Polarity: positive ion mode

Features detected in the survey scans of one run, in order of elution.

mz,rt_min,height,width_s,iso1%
478.210,2.79,2.0e0,4,-
111.020,2.80,1.5e1,9,-
241.890,2.80,6.1e0,3,-
128.954,2.81,2.9e1,4,-
143.969,2.82,5.3e0,4,-
185.012,2.85,5.1e0,6,-
117.936,2.86,9.1e0,4,-
112.018,2.86,6.1e0,7,-
186.959,2.87,2.3e1,6,-
241.897,2.87,3.0e0,4,-
132.103,2.88,1.3e1,5,-
141.001,2.88,5.1e0,5,-
321.003,2.90,2.0e0,3,-
229.162,2.92,1.5e1,4,-
320.140,2.93,8.1e0,2,-
319.141,2.93,3.1e1,3,-
477.181,2.97,5.1e0,3,-
143.957,2.98,6.1e0,3,-
102.098,2.98,3.0e0,5,-
110.020,3.01,1.2e1,12,-
186.961,3.02,2.6e1,5,-
115.964,3.03,5.7e0,5,-
130.010,3.04,8.1e0,5,-
129.029,3.04,3.0e0,4,-
143.967,3.05,6.3e0,4,-
451.168,3.05,3.0e0,6,-
137.967,3.05,3.0e0,3,-
236.148,3.09,2.0e1,4,-
141.001,3.09,5.1e0,4,-
139.029,3.09,4.1e0,6,-
202.951,3.09,4.1e0,3,-
117.938,3.11,8.1e0,6,-
302.218,3.11,5.1e0,4,-
186.957,3.12,2.4e1,5,-
145.936,3.12,1.2e1,8,-
177.061,3.13,4.1e0,6,-
294.151,3.15,5.1e0,3,-
186.962,3.15,2.3e1,5,-
100.012,3.16,4.1e0,5,-
303.864,3.16,2.0e0,6,-
117.092,3.17,2.0e0,5,-
158.007,3.19,1.6e1,6,-
223.105,3.19,7.1e0,4,-
202.955,3.19,5.1e0,4,-
126.969,3.19,4.1e0,2,-
263.144,3.20,1.2e1,3,-
281.108,3.20,6.1e0,3,-
114.970,3.21,9.1e0,6,-
169.977,3.22,8.1e0,6,-
130.008,3.22,6.5e0,7,-
185.016,3.22,5.1e0,5,-
441.030,3.22,3.0e0,3,-
231.065,3.23,3.1e1,3,-
139.980,3.24,7.1e0,6,-
245.093,3.24,4.1e0,5,-
126.978,3.25,4.1e0,4,-
186.958,3.26,2.9e1,7,-
111.982,3.26,1.1e1,3,-
460.291,3.26,3.0e0,3,-
120.087,3.26,2.0e0,6,-
171.994,3.27,1.0e1,4,-
305.983,3.28,2.0e0,5,-
186.963,3.30,2.4e1,6,-
344.176,3.30,3.0e0,5,-
129.039,3.30,3.0e0,5,-
402.249,3.31,4.1e0,6,-
450.273,3.32,6.1e0,4,-
111.022,3.34,2.5e1,7,-
101.509,3.34,2.0e0,7,-
111.982,3.35,1.2e1,5,-
604.202,3.35,7.1e0,4,-
145.049,3.36,3.0e0,5,-
305.997,3.37,1.0e1,4,-
127.045,3.37,5.2e0,2,-
114.090,3.38,1.5e1,2,-
441.033,3.38,9.1e0,4,-
551.930,3.40,9.1e0,3,-
130.009,3.40,6.1e0,5,-
141.961,3.41,3.0e1,9,-
154.988,3.41,1.0e1,4,-
171.993,3.41,7.1e0,7,-
142.962,3.42,6.1e0,5,-
112.961,3.42,1.1e1,5,-
339.106,3.42,1.0e1,3,-
102.016,3.43,9.1e0,3,-
182.992,3.43,7.5e0,5,-
102.097,3.43,4.1e0,3,-
303.897,3.43,4.1e0,5,-
117.944,3.45,8.1e0,3,-
159.969,3.45,6.1e0,6,-
116.983,3.45,2.0e0,5,-
186.959,3.46,2.5e1,8,-
110.021,3.48,1.1e1,3,-
137.062,3.48,4.1e0,5,-
178.062,3.48,5.1e0,4,-
111.020,3.49,3.5e1,4,-
182.961,3.49,7.8e0,4,-
112.020,3.50,1.2e1,5,-
129.040,3.51,5.1e0,5,-
279.152,3.51,4.1e0,6,-
102.092,3.53,5.2e0,7,-
221.060,3.53,4.1e0,5,-
155.980,3.54,4.1e0,5,-
439.204,3.56,2.5e1,3,-
112.015,3.57,7.2e0,6,-
141.006,3.57,4.1e0,4,-
128.953,3.59,3.3e1,7,-
112.961,3.59,9.1e0,4,-
102.018,3.59,5.1e0,2,-
693.095,3.61,1.8e1,4,-
172.000,3.61,8.1e0,15,-
149.951,3.61,4.1e0,5,-
427.165,3.62,1.4e1,4,-
437.182,3.62,8.0e0,5,-
130.163,3.64,1.3e1,4,-
182.965,3.64,1.0e1,4,-
112.020,3.65,9.3e0,5,-
128.950,3.66,2.7e1,5,-
569.154,3.66,2.7e1,5,-
100.510,3.67,7.1e0,6,-
452.176,3.68,7.1e0,4,-
114.974,3.69,1.0e1,6,-
159.962,3.69,9.1e0,4,-
143.971,3.69,6.9e0,4,-
151.950,3.69,3.0e0,6,-
111.019,3.70,2.1e1,6,-
110.017,3.72,1.1e1,11,-
225.149,3.72,3.0e0,4,-
124.962,3.72,2.0e0,5,-
126.964,3.73,4.5e0,6,-
111.022,3.75,2.9e1,4,-
158.008,3.75,1.8e1,4,-
102.020,3.77,6.1e0,8,-
682.093,3.78,1.2e1,4,-
461.093,3.78,9.1e0,5,-
143.959,3.78,8.2e0,3,-
265.160,3.79,2.9e1,4,-
675.081,3.79,2.6e1,3,-
1183.291,3.79,1.5e1,3,-
139.025,3.79,8.1e0,4,-
614.159,3.80,3.6e1,4,-
338.553,3.80,3.0e1,4,-
619.102,3.80,1.1e1,3,-
1193.327,3.80,1.0e1,3,-
635.576,3.80,8.1e0,5,-
652.076,3.80,6.1e0,4,-
677.093,3.80,5.1e0,4,-
112.023,3.81,8.1e0,4,-
366.224,3.81,4.1e0,5,-
156.978,3.81,5.1e0,3,-
154.969,3.81,3.8e0,6,-
371.222,3.84,1.1e1,3,-
408.189,3.85,2.7e1,3,-
115.964,3.85,7.1e0,11,-
634.071,3.86,3.2e1,3,-
100.012,3.86,4.1e0,5,-
114.970,3.86,1.0e1,5,-
667.075,3.86,5.1e0,3,-
619.083,3.88,1.7e1,5,-
112.016,3.89,1.2e1,3,-
139.987,3.89,4.1e0,4,-
723.103,3.90,2.7e1,3,-
346.186,3.92,4.1e0,5,-
114.975,3.94,1.2e1,3,-
102.093,3.94,7.1e0,6,-
140.956,3.94,4.1e0,6,-
158.008,3.96,1.6e1,4,-
728.224,3.96,1.4e1,3,-
757.205,3.97,3.0e1,4,-
111.520,3.97,3.0e0,5,-
186.962,3.97,2.8e1,18,-
100.509,3.97,9.1e0,3,-
112.964,3.98,1.0e1,4,-
131.976,3.99,4.1e0,5,-
128.954,4.00,3.6e1,21,-
145.936,4.00,9.1e0,2,-
112.960,4.00,9.1e0,5,-
110.017,4.02,1.1e1,5,-
155.074,4.03,5.1e0,4,-
708.084,4.05,1.5e1,4,-
110.023,4.05,1.1e1,5,-
603.122,4.06,1.8e1,3,-
1152.307,4.06,1.2e1,5,-
351.078,4.06,4.2e0,3,-
1750.376,4.07,9.1e0,4,-
660.099,4.07,9.1e0,4,-
331.059,4.07,8.2e0,3,-
434.025,4.08,6.1e0,3,-
158.007,4.09,2.0e1,10,-
111.986,4.09,1.1e1,15,-
128.953,4.10,3.4e1,7,-
141.960,4.10,3.2e1,14,-
448.098,4.11,2.9e1,3,-
102.018,4.11,1.2e1,7,-
145.938,4.12,1.5e1,4,-
182.973,4.12,8.1e0,4,-
139.029,4.12,7.1e0,3,-
159.108,4.13,2.3e1,4,-
493.109,4.13,1.0e1,4,-
114.969,4.13,9.1e0,17,-
169.977,4.13,9.1e0,4,-
100.507,4.13,6.1e0,4,-
112.964,4.13,6.1e0,4,-
566.669,4.14,9.1e0,4,-
139.980,4.14,6.1e0,3,-
330.556,4.15,2.3e1,6,-
618.080,4.16,3.3e1,4,-
549.135,4.18,1.8e1,4,-
568.484,4.19,9.1e0,3,-
694.084,4.22,7.1e0,3,-
145.927,4.24,1.0e1,3,-
186.958,4.25,2.6e1,10,-
110.020,4.25,1.2e1,10,-
139.989,4.25,6.1e0,4,-
237.197,4.26,3.3e1,3,-
618.142,4.27,1.6e1,4,-
647.095,4.27,1.1e1,4,-
633.116,4.28,1.7e1,3,-
487.037,4.28,7.0e0,3,-
112.959,4.29,6.1e0,6,-
602.395,4.29,4.1e0,4,-
651.087,4.30,2.7e1,4,-
115.964,4.30,1.2e1,6,-
351.496,4.30,4.1e0,3,-
102.017,4.31,7.1e0,5,-
129.039,4.33,6.3e0,5,-
139.969,4.33,5.1e0,5,-
145.928,4.35,1.1e1,3,-
130.011,4.35,8.1e0,4,-
208.944,4.35,6.3e0,3,-
536.175,4.35,2.8e1,3,-
112.957,4.35,9.9e0,6,-
110.017,4.35,9.1e0,6,-
100.511,4.35,7.1e0,9,-
141.961,4.37,3.4e1,13,-
115.960,4.37,6.1e0,4,-
664.068,4.37,3.0e0,3,-
600.265,4.38,2.5e1,3,-
472.044,4.38,1.6e1,4,-
623.131,4.38,1.2e1,2,-
404.158,4.38,5.6e0,3,-
395.108,4.39,2.2e1,4,-
607.189,4.39,1.4e1,3,-
313.088,4.41,4.1e0,3,-
593.158,4.42,8.1e0,6,-
599.128,4.43,6.1e0,5,-
445.134,4.46,6.1e0,5,-
100.514,4.46,6.1e0,3,-
141.964,4.47,3.6e1,8,-
114.973,4.49,1.2e1,7,-
117.935,4.49,7.1e0,6,-
110.017,4.50,1.1e1,5,-
483.262,4.51,1.2e1,3,-
102.018,4.51,8.1e0,3,-
171.998,4.53,9.3e0,6,-
127.970,4.53,3.5e0,5,-
194.115,4.53,2.0e0,4,-
297.092,4.55,4.1e0,4,-
533.183,4.55,3.0e0,4,-
109.025,4.55,3.0e0,6,-
186.959,4.56,2.7e1,11,-
351.231,4.56,7.1e0,3,-
610.180,4.57,2.0e1,4,-
149.957,4.57,5.1e0,3,-
111.984,4.60,1.6e1,8,-
115.969,4.60,1.3e1,3,-
169.981,4.60,1.1e1,7,-
130.025,4.60,6.5e0,2,-
143.117,4.60,6.1e0,4,-
342.230,4.61,6.1e0,3,-
163.133,4.63,1.5e1,4,-
422.061,4.63,4.1e0,2,-
113.017,4.63,3.0e0,8,-
323.131,4.64,3.3e1,3,-
559.168,4.64,1.1e1,3,-
102.012,4.64,6.1e0,10,-
126.955,4.64,5.1e0,4,-
538.232,4.65,3.2e1,3,-
520.197,4.66,3.6e1,3,-
341.136,4.66,3.3e1,2,-
158.006,4.66,1.4e1,6,-
610.152,4.66,9.1e0,4,-
609.174,4.67,2.7e1,3,-
139.026,4.67,5.1e0,2,-
130.009,4.67,4.1e0,4,-
915.243,4.69,3.0e1,3,-
821.274,4.69,4.1e0,3,-
113.017,4.70,3.0e0,8,-
989.327,4.70,2.0e0,5,-
299.239,4.71,7.1e0,3,-
117.941,4.71,6.1e0,5,-
157.022,4.72,3.0e0,5,-
114.979,4.73,9.6e0,5,-
169.982,4.74,8.5e0,5,-
186.961,4.75,3.1e1,7,-
339.098,4.75,7.1e0,3,-
321.062,4.76,1.0e1,3,-
147.969,4.76,6.1e0,5,-
156.963,4.78,7.1e0,4,-
111.521,4.79,5.1e0,7,-
116.978,4.79,4.1e0,3,-
158.004,4.80,1.9e1,4,-
559.126,4.80,3.0e0,3,-
141.963,4.81,3.3e1,6,-
139.025,4.81,4.1e0,7,-
130.016,4.82,1.2e1,5,-
207.063,4.83,1.5e1,3,-
115.970,4.83,1.3e1,5,-
112.020,4.84,1.3e1,4,-
428.068,4.84,1.0e1,4,-
900.133,4.84,5.1e0,4,-
531.071,4.85,1.3e1,4,-
576.067,4.85,2.3e1,4,-
1300.263,4.85,1.1e1,3,-
102.090,4.85,5.8e0,3,-
112.520,4.85,2.0e0,6,-
825.142,4.86,3.1e1,4,-
112.962,4.86,1.2e1,8,-
578.163,4.87,1.3e1,3,-
141.959,4.88,3.0e1,4,-
595.161,4.88,3.0e1,5,-
501.159,4.88,6.1e0,3,-
111.020,4.89,3.6e1,20,-
155.002,4.89,9.3e0,4,-
129.043,4.90,3.0e0,4,-
562.035,4.90,7.1e0,3,-
625.176,4.91,1.1e1,4,-
826.176,4.91,5.1e0,3,-
130.013,4.92,8.1e0,6,-
449.174,4.92,6.1e0,2,-
145.942,4.94,1.2e1,9,-
102.035,4.94,5.4e0,3,-
567.180,4.95,2.2e1,4,-
171.994,4.96,9.1e0,10,-
271.087,4.96,5.1e0,3,-
141.961,4.97,3.6e1,5,-
100.513,4.98,1.3e1,6,-
139.990,4.98,8.1e0,8,-
251.184,4.98,6.1e0,3,-
356.131,4.98,4.1e0,3,-
421.140,4.98,2.0e0,5,-
111.985,4.99,1.5e1,5,-
112.959,4.99,9.9e0,3,-
117.962,5.00,7.1e0,4,-
117.935,5.00,7.1e0,4,-
149.956,5.00,5.3e0,5,-
110.517,5.00,2.0e0,3,-
569.314,5.04,2.8e1,4,-
177.059,5.04,7.1e0,5,-
313.898,5.04,2.0e0,4,-
102.126,5.06,3.0e0,3,-
566.191,5.07,2.0e0,3,-
102.014,5.07,9.5e0,5,-
100.507,5.07,8.1e0,3,-
511.122,5.08,3.0e0,4,-
207.070,5.09,3.4e1,4,-
139.026,5.09,4.1e0,7,-
789.238,5.09,2.0e0,3,-
112.020,5.11,1.7e1,9,-
447.192,5.11,1.7e1,2,-
127.041,5.11,1.1e1,4,-
551.170,5.11,7.1e0,3,-
159.969,5.12,1.1e1,11,-
478.122,5.12,1.0e1,4,-
165.986,5.12,3.0e0,3,-
317.038,5.12,7.1e0,5,-
140.958,5.12,6.1e0,5,-
184.967,5.12,5.1e0,3,-
110.024,5.13,1.5e1,7,-
787.245,5.13,6.1e0,3,-
569.203,5.14,3.3e1,4,-
182.978,5.14,1.3e1,8,-
171.991,5.14,1.0e1,5,-
142.964,5.14,8.2e0,3,-
102.033,5.14,5.1e0,5,-
185.989,5.15,3.0e0,6,-
204.975,5.15,2.0e0,3,-
521.154,5.15,2.0e0,5,-
536.108,5.16,3.0e0,4,-
117.967,5.17,5.1e0,3,-
202.957,5.17,3.0e0,5,-
145.929,5.18,9.4e0,4,-
588.339,5.18,7.4e0,4,-
169.979,5.19,1.3e1,7,-
102.015,5.19,8.4e0,4,-
182.196,5.19,4.1e0,6,-
102.039,5.19,3.0e0,4,-
298.227,5.20,6.1e0,3,-
141.964,5.23,3.3e1,3,-
115.966,5.23,1.1e1,3,-
139.991,5.23,9.4e0,6,-
303.891,5.23,3.0e0,5,-
158.001,5.25,1.9e1,9,-
110.019,5.25,1.7e1,5,-
611.176,5.28,6.1e0,4,-
117.937,5.29,8.1e0,4,-
525.126,5.29,1.6e1,3,-
114.973,5.29,1.1e1,5,-
102.016,5.33,8.1e0,3,-
154.998,5.34,1.0e1,5,-
